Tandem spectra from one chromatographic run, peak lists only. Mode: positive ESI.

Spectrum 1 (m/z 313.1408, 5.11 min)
BEGIN PEAKS
59.062/33
91.054/95
118.088/26
119.089/34
121.026/12
149.023/100
205.080/20
205.088/8
220.235/6
240.135/10
296.228/28
313.139/19
END PEAKS

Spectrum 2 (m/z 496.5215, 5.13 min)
BEGIN PEAKS
72.090/3
89.063/7
133.088/12
184.068/2
283.173/33
408.419/62
455.313/19
461.342/2
479.403/5
479.469/3
479.483/14
479.513/3
496.517/100
END PEAKS

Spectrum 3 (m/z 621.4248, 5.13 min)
BEGIN PEAKS
133.087/1
177.110/1
223.053/3
271.212/2
272.953/1
279.116/2
313.968/1
335.181/3
377.087/1
397.050/1
433.152/1
453.113/2
501.325/4
509.182/11
519.344/2
526.216/3
538.231/1
538.250/1
565.253/5
565.275/1
586.320/1
603.427/1
621.422/100
END PEAKS

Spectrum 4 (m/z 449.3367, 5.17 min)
BEGIN PEAKS
59.062/100
100.112/7
116.967/42
195.033/6
195.041/33
215.125/13
244.826/17
255.001/75
272.974/11
273.013/15
304.884/12
330.933/28
346.932/31
372.974/13
388.969/15
388.991/9
389.953/4
414.377/9
431.006/5
431.024/18
END PEAKS

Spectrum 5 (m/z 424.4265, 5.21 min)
BEGIN PEAKS
59.062/100
133.084/5
149.025/8
167.041/3
195.035/2
195.114/3
239.151/13
389.150/3
407.344/8
424.425/72
END PEAKS

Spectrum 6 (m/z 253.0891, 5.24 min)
BEGIN PEAKS
59.063/41
88.937/3
114.953/3
116.968/67
134.979/6
152.989/2
195.036/100
253.088/8
END PEAKS

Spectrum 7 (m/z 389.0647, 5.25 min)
BEGIN PEAKS
116.968/26
134.979/4
195.036/100
371.054/19
389.065/6
END PEAKS

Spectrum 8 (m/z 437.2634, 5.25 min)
BEGIN PEAKS
59.062/67
100.113/5
149.017/3
149.035/2
150.027/5
195.045/11
256.967/44
276.164/4
377.051/2
420.332/16
420.436/8
437.263/100
END PEAKS

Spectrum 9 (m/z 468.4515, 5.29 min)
BEGIN PEAKS
59.063/69
88.074/3
127.108/1
133.084/2
180.177/2
195.127/3
274.257/3
283.183/5
380.387/6
381.315/8
451.338/4
451.366/14
451.455/5
468.453/100
END PEAKS

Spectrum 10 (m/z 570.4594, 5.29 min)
BEGIN PEAKS
89.062/2
100.113/4
133.088/7
221.136/4
280.144/6
371.224/24
459.026/9
471.099/2
535.450/2
570.455/100
END PEAKS

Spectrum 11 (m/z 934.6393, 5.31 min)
BEGIN PEAKS
415.174/11
471.236/13
527.299/22
563.226/7
581.236/13
583.361/6
619.288/8
637.298/20
639.423/6
675.351/12
693.360/28
731.413/19
749.423/41
787.474/5
805.485/14
843.537/3
861.547/6
899.598/3
917.608/2
931.634/1
934.634/100
END PEAKS

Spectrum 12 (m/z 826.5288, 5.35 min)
BEGIN PEAKS
184.073/30
285.239/7
311.259/28
313.275/47
339.309/4
457.190/16
549.486/100
549.542/3
567.491/30
567.511/6
567.521/6
567.571/4
584.558/8
608.464/6
608.485/4
631.452/14
632.461/4
643.512/4
685.616/4
704.355/2
739.453/9
746.564/61
746.600/14
808.573/51
808.616/2
809.562/14
809.595/2
826.529/39
END PEAKS

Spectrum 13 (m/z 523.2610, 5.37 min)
BEGIN PEAKS
77.043/2
91.058/1
107.047/11
116.973/1
117.068/4
121.065/2
129.069/2
131.052/5
131.085/7
131.097/1
141.067/2
144.064/2
145.069/2
159.021/7
159.032/2
159.080/42
195.031/3
215.082/9
215.095/1
253.108/8
253.122/11
523.257/100
END PEAKS

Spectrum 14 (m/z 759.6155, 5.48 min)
BEGIN PEAKS
184.073/50
185.078/3
371.064/2
492.482/4
574.491/6
654.541/3
672.546/3
683.549/2
701.487/3
701.557/100
END PEAKS

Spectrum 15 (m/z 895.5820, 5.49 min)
BEGIN PEAKS
184.073/20
283.021/11
613.518/3
635.502/11
635.539/5
701.494/3
701.558/100
835.455/3
END PEAKS

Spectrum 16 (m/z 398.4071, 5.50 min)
BEGIN PEAKS
59.063/100
59.084/2
100.112/5
125.014/3
149.026/4
150.029/3
278.039/3
340.356/13
340.369/4
381.213/7
381.375/5
398.409/52
END PEAKS

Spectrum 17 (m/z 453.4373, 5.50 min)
BEGIN PEAKS
59.063/12
59.070/6
70.068/3
88.076/78
89.063/5
217.010/7
217.019/14
239.160/2
259.069/62
259.158/5
435.402/3
453.440/100
END PEAKS

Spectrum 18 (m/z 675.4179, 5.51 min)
BEGIN PEAKS
86.098/1
184.074/14
264.270/1
265.272/1
495.486/1
657.541/1
675.423/100
END PEAKS

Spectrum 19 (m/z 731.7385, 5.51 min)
BEGIN PEAKS
59.063/4
89.064/2
184.073/41
184.172/3
252.269/2
264.272/6
265.270/6
296.297/2
331.338/2
339.290/9
349.346/15
365.211/4
366.374/100
475.475/2
493.465/2
493.483/16
511.494/4
590.547/7
643.417/3
655.505/6
655.537/24
673.534/10
673.554/10
713.556/5
713.588/6
713.626/8
714.551/5
731.742/33
END PEAKS

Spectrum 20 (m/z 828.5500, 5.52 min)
BEGIN PEAKS
184.074/18
551.499/75
634.474/4
711.597/4
713.599/5
729.600/2
731.612/2
810.594/7
811.535/9
811.570/2
828.553/100
END PEAKS

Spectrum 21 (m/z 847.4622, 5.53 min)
BEGIN PEAKS
116.968/3
195.036/42
401.194/4
550.483/2
585.520/2
587.530/6
662.622/12
750.581/100
789.608/5
789.632/3
830.531/6
830.568/5
END PEAKS

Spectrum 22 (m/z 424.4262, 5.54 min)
BEGIN PEAKS
59.063/100
113.137/2
133.087/5
149.022/5
195.038/2
230.254/5
239.152/2
407.348/3
407.375/2
424.426/27
END PEAKS

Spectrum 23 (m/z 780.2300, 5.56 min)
BEGIN PEAKS
184.073/20
185.076/4
225.056/3
283.044/9
298.080/3
300.078/4
343.019/4
345.016/3
355.071/8
356.066/4
357.071/17
358.072/9
359.068/9
371.100/5
373.099/19
374.102/8
375.096/4
431.085/6
433.090/5
445.122/3
447.116/12
449.111/7
505.097/6
523.125/3
639.494/11
639.524/6
745.191/9
780.228/100
END PEAKS

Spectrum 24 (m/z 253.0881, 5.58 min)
BEGIN PEAKS
59.063/40
88.938/3
114.953/3
116.968/73
134.977/5
152.989/2
195.036/100
253.090/10
END PEAKS

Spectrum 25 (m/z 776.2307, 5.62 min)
BEGIN PEAKS
73.048/2
149.047/2
184.074/5
207.031/2
223.064/7
225.040/2
266.999/8
281.051/16
297.084/5
326.965/1
340.296/3
341.017/16
355.068/34
371.100/34
389.114/2
415.029/4
429.089/14
445.102/2
445.123/19
503.108/16
519.149/2
589.500/1
590.521/6
591.524/15
717.441/2
741.192/15
741.218/5
776.231/100
END PEAKS

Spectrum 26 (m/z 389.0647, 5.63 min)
BEGIN PEAKS
116.968/29
134.979/4
152.988/2
195.036/100
371.054/19
389.065/6
END PEAKS

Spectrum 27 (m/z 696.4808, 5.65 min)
BEGIN PEAKS
119.085/17
133.065/5
243.108/3
545.389/5
679.453/100
679.532/3
696.483/58
END PEAKS

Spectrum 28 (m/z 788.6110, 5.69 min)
BEGIN PEAKS
184.073/31
602.516/2
603.528/40
730.535/88
788.610/100
END PEAKS

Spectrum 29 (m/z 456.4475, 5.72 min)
BEGIN PEAKS
59.062/100
140.120/6
149.023/23
232.987/35
292.025/9
330.958/10
344.966/35
383.332/59
438.400/40
439.360/34
439.384/17
456.454/61
END PEAKS

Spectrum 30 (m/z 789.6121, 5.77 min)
BEGIN PEAKS
184.073/3
603.534/11
604.537/100
731.540/13
END PEAKS

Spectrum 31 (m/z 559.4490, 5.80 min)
BEGIN PEAKS
59.063/100
172.117/13
195.038/12
END PEAKS

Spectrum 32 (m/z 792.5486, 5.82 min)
BEGIN PEAKS
184.071/5
311.242/2
339.291/6
447.288/2
603.534/5
604.540/4
605.537/26
606.543/16
607.548/44
649.516/94
734.568/5
774.539/3
775.524/13
792.553/100
END PEAKS

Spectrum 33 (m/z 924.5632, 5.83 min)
BEGIN PEAKS
184.073/12
627.529/4
730.535/100
924.563/28
END PEAKS

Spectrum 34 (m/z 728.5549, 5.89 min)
BEGIN PEAKS
184.074/16
306.279/2
308.295/100
585.518/2
602.522/7
611.460/2
710.565/3
728.547/100
END PEAKS

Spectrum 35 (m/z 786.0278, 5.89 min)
BEGIN PEAKS
59.062/16
123.118/4
184.073/76
185.068/5
185.083/2
250.256/6
308.297/2
601.521/100
661.106/9
668.544/19
691.142/3
725.554/3
END PEAKS

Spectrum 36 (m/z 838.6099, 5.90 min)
BEGIN PEAKS
184.073/6
603.531/4
651.537/3
652.536/5
653.547/100
697.516/3
780.551/46
END PEAKS

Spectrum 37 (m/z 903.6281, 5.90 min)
BEGIN PEAKS
262.253/7
603.537/4
604.533/7
608.574/8
626.530/2
626.582/24
627.535/16
628.546/5
644.593/6
718.672/2
788.639/100
804.538/2
806.650/32
845.671/2
868.572/2
886.601/52
903.629/8
END PEAKS

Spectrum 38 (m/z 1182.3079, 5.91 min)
BEGIN PEAKS
603.533/81
604.540/9
627.537/2
788.541/100
789.544/11
812.546/3
END PEAKS

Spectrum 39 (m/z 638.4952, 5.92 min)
BEGIN PEAKS
223.049/3
263.201/3
271.204/3
273.187/2
279.115/4
291.196/4
335.176/4
365.232/100
453.120/3
509.181/19
565.248/14
621.305/89
621.468/93
638.499/43
END PEAKS

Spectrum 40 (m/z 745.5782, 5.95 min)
BEGIN PEAKS
184.072/13
306.278/2
308.295/5
601.515/8
602.519/100
728.534/12
745.577/61
END PEAKS

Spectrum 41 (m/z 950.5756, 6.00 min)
BEGIN PEAKS
184.073/10
756.550/100
950.578/26
END PEAKS

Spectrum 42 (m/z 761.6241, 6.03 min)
BEGIN PEAKS
184.073/49
185.075/3
703.572/100
END PEAKS

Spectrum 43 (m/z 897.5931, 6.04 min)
BEGIN PEAKS
184.072/20
703.572/100
897.594/30
END PEAKS

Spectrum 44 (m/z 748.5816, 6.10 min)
BEGIN PEAKS
184.073/18
339.291/2
340.294/2
352.282/1
563.539/71
607.499/2
748.573/100
END PEAKS

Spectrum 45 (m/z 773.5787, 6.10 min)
BEGIN PEAKS
265.253/3
266.257/2
336.289/15
337.293/17
339.289/100
340.293/95
419.255/2
420.256/2
434.267/8
435.270/8
506.284/4
507.290/5
588.541/19
755.537/4
END PEAKS

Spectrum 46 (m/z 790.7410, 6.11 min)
BEGIN PEAKS
184.073/5
369.351/100
386.377/3
404.388/31
603.532/8
604.534/10
605.540/65
649.515/5
END PEAKS

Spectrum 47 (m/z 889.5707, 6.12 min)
BEGIN PEAKS
361.272/3
362.276/1
451.284/1
605.546/2
612.548/2
629.550/30
629.610/2
633.333/1
647.605/3
686.602/1
703.578/1
704.566/15
704.637/3
704.684/1
709.583/1
742.417/2
790.542/1
791.634/1
809.552/1
809.633/1
809.666/5
829.471/1
831.572/1
854.616/1
872.534/2
872.577/2
872.602/1
889.567/100
END PEAKS

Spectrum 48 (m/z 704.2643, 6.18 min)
BEGIN PEAKS
125.001/3
184.074/100
185.077/14
282.279/4
686.565/3
END PEAKS

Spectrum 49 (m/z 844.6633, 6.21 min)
BEGIN PEAKS
184.073/16
264.267/2
573.489/2
584.571/2
602.587/1
627.540/1
646.631/1
651.515/1
655.570/1
659.585/4
659.617/1
661.453/1
661.519/1
664.610/1
706.536/1
757.559/1
764.638/17
784.482/1
785.446/4
785.502/1
786.559/1
786.588/1
786.608/1
826.670/1
827.557/1
827.610/1
844.673/100
END PEAKS

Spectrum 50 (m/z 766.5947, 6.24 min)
BEGIN PEAKS
125.002/3
184.073/100
185.075/3
581.549/4
583.474/2
623.498/6
624.501/3
625.510/38
707.533/8
707.570/3
708.542/55
732.570/2
END PEAKS

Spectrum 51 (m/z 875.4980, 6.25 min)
BEGIN PEAKS
116.969/7
184.072/8
195.037/90
425.378/4
478.344/3
533.279/4
575.491/9
576.485/3
576.512/6
576.529/3
602.503/5
603.530/20
604.548/10
614.552/4
615.569/8
690.652/62
707.542/8
732.533/14
754.519/4
778.612/11
788.511/5
788.580/4
815.537/22
815.583/4
831.555/18
831.577/7
833.569/8
875.505/100
END PEAKS

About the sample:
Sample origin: Mus musculus
Time: 36 weeks of age
Material: sciatic nerve
Method: QTOF positive mode
Genotype: db/+ heterozygote
Treatment: control diet
Strain: BKS (C57BLKS/J)
Dataset: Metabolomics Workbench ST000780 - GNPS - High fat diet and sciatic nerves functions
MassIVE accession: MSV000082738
